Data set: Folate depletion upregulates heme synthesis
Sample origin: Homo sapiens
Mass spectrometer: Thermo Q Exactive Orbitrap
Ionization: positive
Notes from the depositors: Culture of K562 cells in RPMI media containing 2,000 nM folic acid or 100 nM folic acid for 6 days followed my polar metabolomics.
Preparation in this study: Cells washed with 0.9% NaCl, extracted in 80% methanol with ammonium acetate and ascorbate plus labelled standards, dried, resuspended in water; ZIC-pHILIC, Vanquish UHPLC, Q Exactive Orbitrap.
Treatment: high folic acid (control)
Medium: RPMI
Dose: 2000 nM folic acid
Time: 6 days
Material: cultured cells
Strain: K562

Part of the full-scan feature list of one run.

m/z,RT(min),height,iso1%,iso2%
422.093,4.05,3.7e5,-,-
201.051,4.05,3.1e5,-,-
339.264,4.05,2.9e5,-,-
195.077,4.05,2.8e5,-,-
189.087,4.05,2.5e5,-,-
274.103,4.05,2.3e5,-,-
210.088,4.05,2.0e5,-,-
156.077,4.05,1.8e5,-,-
344.068,4.05,1.6e5,-,-
263.124,4.05,1.4e5,-,-
735.573,4.05,1.3e5,-,-
233.066,4.09,4.3e5,-,-
212.103,4.09,3.2e5,-,-
304.103,4.09,3.0e5,-,-
294.072,4.09,2.6e5,-,-
273.108,4.09,2.5e5,-,-
119.086,4.09,2.4e5,-,-
115.050,4.09,2.4e5,-,-
172.133,4.09,2.4e5,-,-
280.114,4.09,1.8e5,-,-
258.097,4.09,1.7e5,-,-
266.077,4.09,1.6e5,-,-
172.097,4.09,1.6e5,-,-
231.061,4.09,1.4e5,-,-
216.100,4.09,1.2e5,-,-
238.071,4.09,1.2e5,-,-
228.058,4.09,1.1e5,-,-
112.051,4.12,1.4e6,-,-
87.052,4.12,9.9e5,-,-
295.140,4.12,7.2e5,-,-
314.092,4.12,7.2e5,-,-
95.024,4.12,6.1e5,-,-
138.055,4.12,3.6e5,-,-
370.124,4.12,2.4e5,-,-
298.150,4.12,2.3e5,-,-
185.101,4.12,1.8e5,-,-
235.081,4.12,1.7e5,-,-
158.094,4.12,1.5e5,-,-
113.035,4.12,1.5e5,-,-
180.079,4.12,1.2e5,-,-
687.216,4.12,9.1e4,-,-
81.045,4.16,1.6e6,-,-
105.063,4.16,1.4e6,-,-
275.074,4.16,3.4e5,-,-
200.103,4.16,2.7e5,-,-
357.092,4.16,1.1e5,-,-
414.178,4.20,8.8e5,-,-
302.071,4.20,7.2e5,-,-
330.102,4.20,4.8e5,-,-
386.146,4.20,3.4e5,-,-
321.129,4.20,2.8e5,-,-
343.114,4.20,2.2e5,-,-
272.124,4.20,1.6e5,-,-
331.077,4.20,1.5e5,-,-
121.076,4.20,1.4e5,-,-
373.142,4.20,1.3e5,-,-
329.106,4.20,1.1e5,-,-
259.056,4.20,1.1e5,-,-
181.071,4.23,8.6e5,-,-
149.045,4.23,6.7e5,-,-
178.071,4.23,6.1e5,-,-
307.026,4.23,4.8e5,4,-
214.035,4.23,4.0e5,-,-
209.056,4.23,2.3e5,-,-
251.087,4.23,2.1e5,-,-
260.124,4.23,1.9e5,-,-
127.039,4.23,1.6e5,-,-
323.145,4.23,1.6e5,-,-
103.039,4.23,1.5e5,-,-
390.104,4.23,1.5e5,-,-
136.040,4.23,1.3e5,-,-
198.097,4.23,1.3e5,-,-
361.075,4.23,1.2e5,-,-
233.077,4.23,1.1e5,-,-
433.332,4.23,1.1e5,-,-
261.121,4.23,1.0e5,-,-
196.109,4.23,9.7e4,-,-
260.077,4.27,1.6e6,12,-
162.076,4.27,1.3e6,-,-
242.066,4.27,1.0e6,-,-
300.069,4.27,9.4e5,24,-
139.050,4.27,5.9e5,-,-
164.034,4.27,5.5e5,-,-
229.035,4.27,3.7e5,-,-
480.136,4.27,2.8e5,-,-
228.098,4.27,2.1e5,-,-
134.118,4.27,1.8e5,-,-
303.071,4.27,1.5e5,-,-
181.037,4.27,1.4e5,-,-
278.025,4.27,1.4e5,-,-
280.129,4.27,1.2e5,-,-
200.092,4.27,1.1e5,-,-
107.061,4.30,5.7e5,-,-
370.135,4.30,4.1e5,-,-
375.090,4.30,3.7e5,-,-
398.166,4.30,2.5e5,-,-
136.062,4.30,1.3e5,-,-
140.046,4.34,1.3e6,-,-
144.079,4.34,3.8e5,-,-
200.238,4.34,1.3e5,-,-
72.081,4.34,1.1e5,-,-
197.092,4.38,1.1e6,-,-
191.049,4.38,8.7e5,-,-
214.119,4.38,5.1e5,-,-
222.061,4.38,3.5e5,-,-
452.104,4.38,3.3e5,-,-
255.038,4.38,2.1e5,-,-
129.139,4.38,2.0e5,-,-
374.108,4.38,1.8e5,-,-
178.123,4.38,1.7e5,-,-
268.103,4.38,1.4e5,-,-
236.077,4.38,1.3e5,-,-
254.066,4.38,1.1e5,-,-
340.114,4.38,9.3e4,-,-
169.061,4.41,1.4e6,-,-
88.022,4.41,7.7e5,-,-
213.051,4.41,2.9e5,-,-
109.040,4.41,2.5e5,-,-
218.103,4.41,2.2e5,-,-
218.079,4.41,2.1e5,-,-
263.088,4.41,1.4e5,-,-
124.039,4.41,1.2e5,-,-
253.082,4.45,1.2e6,-,-
185.056,4.45,9.1e5,-,-
273.072,4.45,8.6e5,-,-
220.129,4.45,6.5e5,-,-
258.074,4.45,6.0e5,-,-
181.061,4.45,5.4e5,-,-
275.124,4.45,4.4e5,-,-
461.211,4.45,4.0e5,-,-
486.189,4.45,3.4e5,-,-
406.098,4.45,3.0e5,-,-
356.061,4.45,1.4e5,-,-
238.071,4.45,1.2e5,-,-
184.097,4.48,1.4e6,12,-
226.032,4.48,7.8e5,-,-
201.040,4.48,7.2e5,-,-
290.153,4.48,6.7e5,-,-
221.116,4.48,5.4e5,-,-
121.040,4.48,5.3e5,-,-
172.024,4.48,5.0e5,-,-
221.077,4.48,4.5e5,-,-
90.055,4.48,4.1e5,-,-
240.072,4.48,4.0e5,-,-
511.166,4.48,3.6e5,-,-
184.108,4.48,3.3e5,-,-
324.092,4.48,3.3e5,-,-
217.071,4.48,3.0e5,-,-
98.024,4.48,2.8e5,-,-
149.035,4.48,2.2e5,-,-
424.109,4.48,1.5e5,-,-
174.113,4.48,1.4e5,-,-
260.161,4.48,1.3e5,-,-
296.088,4.52,1.4e6,-,-
375.119,4.52,1.4e6,17,-
218.139,4.52,1.0e6,-,-
102.055,4.52,4.4e5,-,-
246.114,4.52,4.2e5,-,-
189.051,4.52,3.3e5,-,-
220.104,4.52,3.1e5,-,-
261.061,4.52,3.1e5,-,-
285.072,4.52,2.8e5,-,-
334.077,4.52,2.8e5,-,-
243.050,4.52,2.7e5,-,-
168.049,4.52,2.7e5,-,-
336.110,4.52,2.4e5,-,-
346.076,4.52,2.2e5,-,-
168.077,4.52,2.1e5,-,-
437.141,4.52,1.6e5,-,-
338.342,4.52,1.5e5,-,-
116.034,4.52,1.5e5,-,-
316.103,4.52,1.5e5,-,-
199.062,4.52,1.4e5,-,-
308.078,4.52,1.3e5,-,-
354.103,4.56,1.7e6,-,-
337.077,4.56,1.4e6,17,-
432.144,4.56,1.2e6,19,-
353.117,4.56,9.9e5,-,-
524.126,4.56,6.8e5,-,-
404.083,4.56,5.2e5,-,-
220.028,4.56,5.1e5,-,-
121.003,4.56,4.8e5,-,-
283.051,4.56,4.7e5,-,-
153.030,4.56,4.5e5,-,-
361.173,4.56,4.0e5,-,-
687.215,4.56,3.8e5,-,-
303.082,4.56,3.7e5,-,-
174.040,4.56,3.5e5,-,-
185.032,4.56,3.3e5,-,-
409.109,4.56,3.2e5,-,-
321.056,4.56,2.9e5,-,-
112.039,4.56,2.8e5,-,-
382.135,4.56,2.6e5,-,-
205.035,4.56,2.4e5,-,-
243.078,4.56,2.3e5,-,-
123.019,4.56,2.3e5,-,-
375.033,4.56,2.2e5,-,-
84.509,4.56,2.2e5,-,-
719.578,4.56,2.0e5,-,-
210.087,4.56,1.9e5,-,-
146.081,4.56,1.7e5,-,-
394.098,4.56,1.7e5,-,-
748.613,4.56,1.6e5,-,-
202.035,4.56,1.5e5,-,-
303.119,4.56,1.5e5,-,-
310.113,4.56,1.4e5,-,-
183.040,4.56,1.3e5,-,-
132.066,4.59,1.1e6,-,-
245.027,4.59,8.8e5,-,-
101.035,4.59,3.5e5,-,-
242.158,4.59,3.2e5,-,-
268.081,4.59,3.0e5,-,-
199.108,4.59,2.5e5,-,-
267.009,4.59,2.3e5,-,-
242.027,4.59,2.2e5,-,-
118.082,4.59,2.2e5,-,-
133.061,4.59,2.1e5,-,-
262.092,4.59,1.9e5,-,-
146.045,4.59,1.6e5,-,-
83.013,4.63,1.3e6,-,-
351.032,4.63,7.0e5,-,-
128.034,4.63,4.5e5,-,-
516.099,4.63,4.4e5,-,-
367.006,4.63,4.1e5,-,-
432.114,4.63,3.8e5,-,-
127.039,4.63,3.8e5,-,-
192.051,4.63,3.2e5,-,-
158.165,4.63,2.4e5,-,-
815.635,4.63,1.5e5,-,-
237.072,4.63,1.3e5,-,-
220.045,4.66,1.2e6,-,-
111.055,4.66,1.1e6,-,-
215.139,4.66,1.0e6,13,-
156.077,4.66,9.8e5,-,-
358.077,4.66,5.0e5,-,-
188.047,4.66,4.7e5,-,-
329.051,4.66,3.9e5,-,-
392.083,4.66,3.4e5,-,-
232.019,4.66,3.3e5,-,-
159.029,4.66,3.1e5,-,-
579.131,4.66,2.8e5,-,-
189.040,4.66,2.6e5,-,-
144.029,4.66,2.1e5,-,-
720.590,4.66,1.8e5,-,-
231.061,4.66,1.8e5,-,-
412.109,4.66,1.7e5,-,-
735.572,4.66,1.7e5,-,-
226.082,4.66,1.6e5,-,-
237.087,4.66,1.5e5,-,-
375.101,4.66,1.4e5,-,-
187.072,4.70,9.7e5,-,-
203.049,4.70,9.4e5,-,-
232.129,4.70,8.2e5,-,-
209.053,4.70,6.6e5,-,-
374.120,4.70,6.6e5,-,-
274.092,4.70,6.4e5,-,-
156.029,4.70,6.2e5,-,-
196.108,4.70,5.4e5,-,-
408.054,4.70,5.3e5,-,-
337.065,4.70,5.2e5,-,-
274.054,4.70,4.0e5,-,-
348.093,4.70,3.3e5,-,-
142.050,4.70,3.2e5,-,-
127.022,4.70,3.2e5,-,-
193.084,4.70,2.5e5,-,-
704.579,4.70,2.2e5,-,-
99.008,4.70,2.1e5,-,-
286.140,4.70,2.1e5,-,-
184.080,4.70,2.0e5,-,-
774.636,4.70,1.8e5,-,-
790.622,4.70,1.7e5,-,-
361.124,4.70,1.7e5,-,-
196.072,4.70,1.7e5,-,-
225.027,4.70,1.6e5,-,-
252.072,4.70,1.4e5,-,-
774.600,4.70,1.3e5,-,-
238.032,4.74,7.4e5,-,-
299.087,4.74,5.2e5,-,-
327.082,4.74,2.0e5,-,-
235.093,4.74,1.8e5,-,-
313.103,4.74,1.4e5,-,-
806.569,4.74,1.3e5,-,-
291.091,4.74,1.2e5,-,-
352.150,4.77,7.1e5,20,-
229.155,4.77,6.8e5,-,-
227.139,4.77,3.8e5,-,-
410.175,4.77,2.9e5,-,-
230.114,4.77,2.7e5,-,-
230.077,4.77,2.5e5,-,-
286.056,4.77,1.7e5,-,-
291.071,4.77,1.5e5,-,-
242.114,4.77,1.5e5,-,-
149.060,4.81,1.5e6,-,-
131.049,4.81,9.5e5,-,-
287.124,4.81,8.8e5,-,-
118.065,4.81,6.1e5,-,-
217.054,4.81,5.9e5,-,-
166.094,4.81,4.7e5,-,-
107.049,4.81,3.6e5,-,-
166.092,4.81,3.2e5,-,-
309.106,4.81,2.6e5,-,-
269.113,4.81,2.3e5,-,-
129.139,4.81,2.1e5,-,-
166.029,4.81,1.9e5,-,-
91.054,4.81,1.8e5,-,-
229.046,4.81,1.8e5,-,-
283.092,4.81,1.6e5,-,-
783.572,4.81,1.6e5,-,-
340.065,4.81,1.5e5,-,-
116.071,4.81,1.5e5,-,-
404.218,4.81,1.3e5,-,-
298.056,4.81,1.3e5,-,-
275.088,4.84,9.3e5,-,-
191.067,4.84,8.0e5,-,-
175.110,4.84,6.4e5,-,-
206.048,4.84,6.3e5,-,-
166.080,4.84,6.1e5,-,-
206.103,4.84,5.3e5,-,-
128.102,4.84,4.6e5,-,-
203.066,4.84,3.4e5,-,-
259.056,4.84,3.3e5,-,-
121.078,4.84,3.3e5,-,-
201.077,4.84,2.7e5,-,-
168.090,4.84,2.5e5,-,-
111.081,4.84,2.5e5,-,-
187.108,4.84,2.2e5,-,-
350.108,4.84,2.2e5,-,-
143.155,4.84,2.0e5,-,-
171.103,4.84,1.9e5,-,-
154.098,4.84,1.9e5,-,-
190.086,4.84,1.9e5,-,-
179.045,4.84,1.7e5,-,-
265.093,4.84,1.5e5,-,-
327.043,4.84,1.3e5,-,-
216.087,4.88,6.0e5,-,-
120.086,4.88,4.2e5,-,-
303.082,4.88,1.9e5,-,-
486.161,4.88,1.5e5,-,-
178.071,4.88,1.4e5,-,-
143.045,4.92,1.1e6,-,-
222.061,4.92,5.1e5,-,-
212.103,4.92,4.0e5,-,-
178.050,4.92,3.6e5,-,-
134.081,4.92,3.5e5,-,-
296.098,4.92,1.1e5,-,-
127.050,4.95,1.5e6,-,-
326.098,4.95,1.4e6,14,-
174.076,4.95,7.1e5,-,-
196.061,4.95,6.9e5,-,-
114.055,4.95,5.6e5,-,-
172.133,4.95,2.8e5,-,-
365.096,4.95,2.6e5,-,-
258.061,4.95,2.4e5,-,-
240.051,4.95,2.1e5,-,-
201.040,4.95,2.0e5,-,-
242.085,4.95,1.7e5,-,-
331.114,4.95,1.5e5,-,-
244.043,4.95,1.5e5,-,-
128.071,4.95,1.5e5,-,-
420.333,4.95,1.4e5,-,-
176.056,4.95,1.3e5,-,-
272.124,4.95,1.1e5,-,-
293.135,4.95,1.1e5,-,-
197.045,4.95,1.1e5,-,-
273.072,4.95,1.1e5,-,-
318.082,4.99,5.2e5,-,-
305.098,4.99,4.2e5,-,-
255.050,4.99,3.6e5,-,-
264.048,4.99,3.2e5,-,-
366.140,4.99,3.0e5,-,-
255.098,4.99,2.6e5,-,-
188.038,4.99,2.0e5,-,-
224.103,4.99,1.8e5,-,-
163.133,4.99,1.6e5,-,-
291.119,4.99,1.6e5,-,-
416.082,4.99,1.4e5,-,-
109.040,4.99,1.4e5,-,-
347.109,4.99,1.3e5,-,-
281.124,4.99,1.2e5,-,-
179.107,4.99,1.2e5,-,-
420.320,4.99,1.1e5,-,-
237.087,4.99,1.1e5,-,-
241.082,5.02,1.6e6,-,-
204.050,5.02,9.5e5,-,-
365.083,5.02,6.4e5,-,-
266.025,5.02,4.8e5,-,-
240.098,5.02,3.8e5,-,-
209.056,5.02,2.6e5,-,-
172.024,5.02,2.6e5,-,-
164.034,5.02,2.2e5,-,-
259.045,5.02,2.1e5,-,-
324.093,5.02,2.1e5,-,-
338.342,5.02,1.9e5,-,-
284.076,5.02,1.5e5,-,-
285.072,5.02,1.4e5,-,-
315.119,5.02,1.3e5,-,-
720.590,5.02,1.3e5,-,-
312.071,5.02,1.1e5,-,-
446.130,5.02,1.1e5,-,-
115.123,5.02,1.1e5,-,-
